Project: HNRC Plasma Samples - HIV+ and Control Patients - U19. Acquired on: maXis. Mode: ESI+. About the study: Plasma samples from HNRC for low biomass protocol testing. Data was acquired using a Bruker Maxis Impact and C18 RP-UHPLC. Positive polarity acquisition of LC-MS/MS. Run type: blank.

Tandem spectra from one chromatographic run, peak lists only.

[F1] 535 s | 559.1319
[223.062,3]
[224.063,3]
[225.061,3]
[285.011,3]
[287.013,2]
[300.070,2]
[301.063,5]
[302.063,2]
[357.067,5]
[559.131,100]

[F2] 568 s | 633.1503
[82.946,4]
[184.889,8]
[224.068,6]
[226.043,4]
[284.812,4]
[299.075,4]
[356.071,8]
[357.073,11]
[633.151,100]

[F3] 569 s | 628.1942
[223.063,46]
[225.044,23]
[281.054,20]
[285.011,50]
[297.081,17]
[299.061,46]
[355.070,100]
[356.070,42]
[357.067,26]
[359.030,28]

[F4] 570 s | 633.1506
[223.064,3]
[285.007,4]
[299.062,3]
[301.059,4]
[355.070,5]
[356.076,4]
[357.067,10]
[358.068,4]
[361.027,3]
[633.151,100]

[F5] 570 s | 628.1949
[223.064,49]
[225.044,24]
[266.998,19]
[281.052,22]
[285.010,30]
[299.062,41]
[355.070,100]
[356.072,30]
[357.069,22]
[359.029,25]

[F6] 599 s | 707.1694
[223.066,4]
[299.065,3]
[355.070,7]
[356.069,6]
[357.068,7]
[359.028,3]
[360.029,3]
[361.029,3]
[431.085,4]
[707.169,100]

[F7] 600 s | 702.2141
[223.064,37]
[285.010,29]
[299.062,43]
[341.017,18]
[355.069,100]
[356.070,33]
[357.067,15]
[359.027,36]
[371.103,25]
[429.088,17]

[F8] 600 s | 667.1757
[149.046,27]
[167.057,27]
[225.043,31]
[285.009,31]
[299.061,25]
[341.016,48]
[342.019,31]
[355.069,35]
[359.028,100]
[360.029,40]

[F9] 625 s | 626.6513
[190.904,7]
[476.999,7]
[477.994,8]
[478.986,9]
[542.008,7]
[559.023,7]
[622.018,9]
[623.034,100]
[624.034,91]
[625.038,15]

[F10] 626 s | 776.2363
[223.064,31]
[285.008,19]
[299.063,33]
[355.070,100]
[356.070,38]
[357.069,16]
[359.028,26]
[371.101,31]
[372.103,15]
[429.089,19]

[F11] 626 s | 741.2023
[147.066,22]
[149.044,26]
[167.055,27]
[281.050,40]
[299.061,100]
[300.066,27]
[355.071,27]
[359.028,54]
[360.030,24]
[415.035,38]

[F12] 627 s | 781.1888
[223.064,8]
[299.063,7]
[300.064,4]
[301.061,6]
[355.069,10]
[356.070,9]
[357.067,10]
[358.067,4]
[359.029,4]
[781.188,100]

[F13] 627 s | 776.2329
[223.064,36]
[281.051,14]
[285.010,20]
[299.061,40]
[355.070,100]
[356.070,32]
[357.068,21]
[359.029,37]
[371.102,36]
[429.089,18]

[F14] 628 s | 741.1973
[149.045,40]
[225.042,22]
[239.095,24]
[281.053,39]
[299.063,100]
[300.063,23]
[301.060,25]
[355.070,23]
[359.031,49]
[415.038,34]

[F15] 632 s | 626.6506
[190.902,7]
[394.976,6]
[477.989,6]
[540.003,6]
[541.007,19]
[542.010,12]
[559.018,5]
[623.031,100]
[624.035,91]
[625.039,9]

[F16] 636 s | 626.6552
[190.901,7]
[355.073,6]
[477.002,7]
[540.005,7]
[541.008,16]
[542.015,6]
[559.013,7]
[623.033,100]
[624.033,98]
[625.039,8]

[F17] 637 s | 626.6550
[190.903,12]
[223.064,5]
[355.071,7]
[477.988,5]
[478.990,6]
[541.008,18]
[542.008,14]
[623.032,100]
[624.034,91]
[625.042,6]

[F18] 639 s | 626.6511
[456.995,6]
[477.002,7]
[477.995,6]
[541.010,12]
[542.014,9]
[560.027,6]
[622.026,7]
[623.031,100]
[624.032,87]
[625.042,8]

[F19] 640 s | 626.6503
[190.901,14]
[476.993,9]
[478.988,13]
[541.003,13]
[542.012,11]
[559.026,8]
[622.029,9]
[623.033,90]
[624.029,100]
[625.032,13]

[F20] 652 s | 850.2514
[223.063,21]
[285.009,16]
[299.061,32]
[355.071,100]
[356.070,36]
[357.068,20]
[359.030,29]
[371.101,34]
[372.103,16]
[429.088,25]

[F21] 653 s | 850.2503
[223.064,23]
[285.011,16]
[299.062,30]
[341.017,13]
[355.070,100]
[356.071,31]
[357.068,20]
[359.029,30]
[371.101,33]
[429.089,24]

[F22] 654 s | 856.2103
[301.061,17]
[355.071,44]
[356.072,37]
[357.067,75]
[358.070,25]
[359.027,19]
[361.030,18]
[372.103,20]
[373.100,23]
[856.209,100]

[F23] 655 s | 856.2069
[223.061,20]
[299.064,20]
[355.070,46]
[356.071,41]
[357.066,45]
[358.066,25]
[371.103,22]
[372.098,20]
[429.089,20]
[856.211,100]

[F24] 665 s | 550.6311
[181.082,5]
[205.083,4]
[209.079,5]
[283.113,5]
[547.381,7]
[548.060,4]
[550.628,100]

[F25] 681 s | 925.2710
[223.064,19]
[285.010,16]
[299.062,32]
[355.070,100]
[356.070,35]
[357.068,22]
[359.030,32]
[371.103,49]
[429.089,42]
[430.089,16]

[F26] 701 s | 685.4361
[685.436,100]

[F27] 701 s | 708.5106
[439.207,11]
[495.269,73]
[496.271,31]
[551.329,100]
[552.334,38]
[607.391,97]
[608.392,43]
[663.452,74]
[664.459,48]
[665.460,12]

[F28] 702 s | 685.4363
[685.437,100]

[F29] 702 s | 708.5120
[495.268,81]
[496.269,26]
[551.329,100]
[552.330,40]
[607.390,100]
[608.394,32]
[609.394,15]
[663.452,88]
[664.456,48]
[665.464,10]

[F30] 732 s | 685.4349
[90.977,9]
[123.043,4]
[132.987,4]
[158.964,5]
[163.000,4]
[181.081,4]
[216.923,5]
[226.949,4]
[355.071,5]
[685.433,100]

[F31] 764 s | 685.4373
[123.044,5]
[156.994,5]
[158.963,9]
[159.039,6]
[175.035,9]
[193.083,7]
[216.924,16]
[226.951,13]
[683.427,7]
[685.435,100]

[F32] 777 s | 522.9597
[90.977,100]
[158.965,81]
[161.022,45]
[181.952,44]
[184.887,39]
[191.028,57]
[218.922,35]
[226.949,45]
[270.314,40]
[521.283,35]

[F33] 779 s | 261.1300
[147.078,5]
[189.090,7]
[220.169,6]
[259.112,6]
[261.130,100]

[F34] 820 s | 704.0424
[84.910,5]
[602.031,5]
[622.029,11]
[644.010,100]
[645.013,15]
[646.011,5]

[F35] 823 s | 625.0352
[477.990,5]
[540.007,12]
[622.029,100]
[623.032,20]

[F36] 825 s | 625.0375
[477.990,5]
[540.006,11]
[558.017,4]
[622.029,100]
[623.032,20]

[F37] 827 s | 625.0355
[477.990,5]
[540.007,12]
[622.029,100]
[623.032,19]
